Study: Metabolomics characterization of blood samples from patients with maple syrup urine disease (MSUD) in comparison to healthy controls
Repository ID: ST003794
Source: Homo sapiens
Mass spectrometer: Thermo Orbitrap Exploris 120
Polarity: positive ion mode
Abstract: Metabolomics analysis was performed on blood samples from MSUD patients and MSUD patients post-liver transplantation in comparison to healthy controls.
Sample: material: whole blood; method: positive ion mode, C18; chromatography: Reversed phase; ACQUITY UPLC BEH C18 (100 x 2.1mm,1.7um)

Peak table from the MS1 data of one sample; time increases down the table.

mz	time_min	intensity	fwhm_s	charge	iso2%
480.7762	2.87	2.0e6	3	2	-
121.0842	2.87	9.7e5	14	-	-
231.1699	2.87	4.3e6	4	1	-
390.1859	2.87	2.4e6	3	-	-
350.6877	2.87	1.7e6	3	2	-
72.0813	2.87	1.4e6	14	-	-
448.2385	2.87	1.3e6	5	-	-
355.1696	2.87	1.1e6	10	-	-
143.1066	2.87	7.9e5	12	-	-
246.1696	2.88	1.3e7	7	1	-
110.0089	2.88	1.1e7	3	-	-
395.4066	2.88	3.3e6	9	-	-
125.9863	2.88	2.1e6	90	-	-
473.2651	2.88	1.4e6	3	2	-
113.0347	2.88	1.2e6	58	-	-
159.9690	2.88	9.6e5	14	-	-
433.7114	2.88	7.8e5	4	-	-
123.0404	2.89	7.6e6	12	-	-
658.3402	2.89	2.6e6	10	3	-
413.2077	2.89	1.9e6	3	2	-
145.0494	2.89	1.3e6	18	-	-
455.9702	2.89	1.3e6	2	-	-
396.0084	2.89	1.2e6	6	-	-
437.2600	2.89	1.0e6	2	-	-
500.0002	2.89	9.4e5	8	-	-
269.0950	2.90	1.5e6	3	-	-
343.1969	2.90	1.1e6	4	-	-
495.0094	2.90	1.1e6	7	-	-
466.9063	2.90	8.0e5	6	-	-
110.0089	2.91	1.3e7	2	-	-
132.1019	2.91	1.2e7	7	-	-
494.2575	2.91	8.6e6	10	-	-
395.6072	2.91	3.1e6	9	-	-
607.2902	2.91	1.7e6	4	1	-
199.9970	2.91	1.5e6	6	-	-
607.9593	2.91	8.8e5	3	3	-
195.0650	2.91	8.5e5	32	-	-
103.1120	2.91	8.6e6	16	-	-
455.7193	2.91	1.0e6	4	-	-
499.4987	2.91	9.7e5	8	-	-
494.0067	2.92	8.2e6	10	2	-
529.7891	2.92	4.5e6	3	2	-
105.0035	2.92	3.8e6	12	-	-
458.2361	2.92	1.2e6	3	3	-
362.1914	2.92	9.3e5	10	-	-
248.0946	2.92	8.9e5	4	-	-
94.5458	2.93	2.7e6	8	-	-
395.8077	2.93	2.4e6	6	-	-
607.6250	2.93	1.2e6	6	-	-
403.2177	2.93	8.7e5	4	-	-
494.7587	2.94	2.4e6	11	-	-
644.7632	2.94	9.9e5	2	-	-
149.0477	2.94	9.8e5	19	-	-
79.0547	2.94	7.8e5	41	-	-
114.0859	2.94	1.1e6	4	-	-
114.0867	2.94	1.1e6	6	-	-
352.1496	2.94	8.0e5	4	-	-
114.0961	2.95	1.4e6	8	-	-
499.7499	2.95	1.3e6	7	-	-
114.1138	2.95	1.2e6	3	-	-
420.5376	2.95	8.3e5	3	3	-
81.0704	2.96	2.8e6	63	-	-
659.0092	2.96	1.6e6	8	-	-
265.1543	2.96	1.0e6	3	-	-
97.0651	2.97	2.0e6	139	-	-
286.1755	2.97	1.4e6	5	-	-
279.1366	2.97	1.0e6	3	-	-
116.0707	2.98	1.8e6	143	-	-
127.1118	2.98	1.7e6	61	-	-
114.0868	2.98	1.4e6	9	-	-
114.1151	2.98	1.1e6	4	-	-
301.1186	2.98	1.1e6	3	-	-
223.0924	2.98	7.8e5	14	-	-
103.1120	2.98	8.4e6	2	-	-
344.1809	2.98	1.9e6	3	-	-
149.0742	2.98	1.2e6	4	-	-
669.3377	2.98	1.1e6	4	-	-
640.3648	2.98	1.1e6	8	-	-
261.1263	2.98	8.0e5	3	-	-
115.0948	2.99	1.3e7	7	-	-
102.0916	2.99	9.9e6	8	-	-
261.1439	2.99	1.0e6	4	-	-
73.5323	3.00	9.2e6	10	-	-
136.0732	3.00	4.6e6	17	-	-
457.2392	3.00	1.0e6	2	-	-
96.0811	3.00	1.0e6	12	-	-
130.0498	3.00	9.7e5	102	-	-
308.6861	3.00	8.6e5	3	-	-
103.1120	3.01	7.6e6	3	-	-
159.1490	3.01	8.5e5	19	-	-
615.6426	3.02	1.2e6	4	3	-
200.0765	3.02	8.8e5	15	-	-
540.2825	3.02	8.6e5	3	2	-
132.1019	3.02	1.1e7	3	-	-
123.0404	3.02	8.8e6	7	-	-
100.0247	3.02	8.1e6	8	-	-
88.0761	3.02	6.3e6	3	-	-
82.0142	3.02	6.2e6	17	-	-
326.2066	3.02	9.3e5	7	-	-
433.2283	3.02	8.3e5	2	-	-
461.9827	3.03	2.6e6	6	2	-
506.2386	3.03	9.5e5	2	-	-
204.0686	3.03	9.2e5	4	-	-
462.2335	3.04	2.3e6	4	-	-
344.2271	3.04	1.2e6	4	-	-
525.9136	3.04	8.2e5	4	3	-
466.1905	3.04	7.8e5	2	-	-
84.0668	3.05	1.9e6	9	-	-
88.0761	3.05	6.4e6	6	-	-
105.0035	3.07	4.0e6	33	-	-
100.0247	3.08	8.3e6	2	-	-
83.5363	3.08	6.2e6	21	-	-
682.3296	3.08	9.8e5	3	2	-
114.0736	3.09	8.6e6	5	-	-
580.3134	3.09	1.1e6	2	-	-
127.0390	3.09	1.0e6	38	-	-
153.1273	3.09	7.8e5	31	-	-
102.0917	3.09	1.0e7	8	-	-
71.0296	3.09	1.7e6	27	-	-
358.1964	3.10	2.4e6	3	1	-
288.1729	3.10	8.6e5	3	-	-
115.0948	3.11	7.3e6	5	-	-
245.1855	3.11	1.2e6	3	-	-
449.2020	3.11	1.1e6	3	-	-
262.1180	3.11	9.3e5	4	-	-
356.2535	3.11	9.3e5	6	-	-
113.0963	3.11	8.3e5	4	-	-
114.0736	3.12	8.8e6	4	-	-
172.0966	3.13	1.7e6	4	-	-
118.0864	3.15	2.8e6	151	-	-
82.0142	3.16	6.6e6	4	-	-
86.0968	3.16	4.2e6	3	-	-
95.0859	3.16	1.0e6	46	-	-
84.9601	3.17	1.2e6	84	-	-
102.1280	3.18	1.1e7	30	-	-
114.0735	3.18	9.2e6	4	-	-
82.0142	3.18	7.1e6	3	-	-
385.1631	3.18	1.1e6	2	2	-
73.5323	3.19	1.1e7	4	-	-
95.0449	3.19	4.4e6	2	-	-
353.2047	3.19	3.6e6	3	2	-
563.6084	3.19	1.5e6	4	3	-
139.0306	3.19	1.3e6	2	-	-
102.0916	3.20	1.0e7	7	-	-
103.1120	3.20	8.1e6	8	-	-
83.5363	3.20	7.2e6	8	-	-
190.0894	3.20	1.8e6	5	-	-
156.0572	3.20	1.8e6	3	-	-
74.0327	3.20	1.6e6	8	-	-
448.7210	3.20	1.1e6	3	2	-
251.6648	3.20	2.1e6	4	2	-
388.2531	3.21	1.1e6	3	-	-
110.0089	3.22	1.3e7	4	-	-
100.0247	3.22	9.3e6	16	-	-
84.0952	3.22	1.7e6	3	-	-
265.1541	3.22	1.4e6	3	-	-
132.1019	3.23	1.2e7	22	-	-
82.0142	3.23	6.8e6	2	-	-
95.0442	3.23	4.6e6	5	-	-
320.1234	3.23	4.4e6	4	1	-
84.0673	3.23	1.6e6	2	-	-
354.2378	3.23	1.6e6	9	1	-
95.0494	3.23	1.3e6	3	-	-
549.2784	3.23	9.8e5	2	2	-
138.0491	3.24	1.2e6	31	-	-
450.7600	3.24	8.7e5	4	2	-
252.1749	3.25	9.4e5	3	-	-
486.2546	3.26	1.4e6	3	-	-
84.0959	3.27	1.7e6	3	-	-
82.0142	3.27	6.4e6	3	-	-
110.0089	3.28	1.3e7	1	-	-
102.1280	3.28	1.1e7	2	-	-
88.0761	3.29	6.3e6	2	-	-
102.0916	3.30	9.5e6	4	-	-
503.9620	3.30	1.2e6	4	-	-
532.2603	3.31	7.6e6	3	1	5
84.0670	3.31	1.9e6	8	-	-
277.6183	3.31	1.7e6	4	2	-
82.0143	3.31	6.9e6	2	-	-
446.2596	3.32	1.4e6	3	1	-
289.1615	3.33	9.0e5	5	-	-
110.0089	3.34	1.4e7	4	-	-
275.1418	3.34	1.3e7	4	1	5
103.1120	3.34	8.0e6	3	-	-
504.2964	3.34	1.0e6	5	-	-
102.0917	3.34	1.0e7	6	-	-
88.1125	3.34	4.0e6	23	-	-
433.2468	3.34	7.9e5	2	-	-
74.0327	3.35	1.6e6	7	-	-
360.2121	3.35	1.5e6	3	-	-
95.0494	3.36	9.4e5	5	-	-
100.0247	3.37	9.0e6	5	-	-
103.1120	3.38	7.9e6	2	-	-
396.7208	3.38	2.0e6	4	2	-
432.2795	3.38	1.0e6	3	-	-
373.2131	3.38	9.6e5	3	2	-
745.4181	3.38	9.3e5	2	1	-
384.1974	3.38	9.1e5	4	2	-
102.1280	3.38	1.1e7	6	-	-
114.0735	3.38	9.1e6	3	1	-
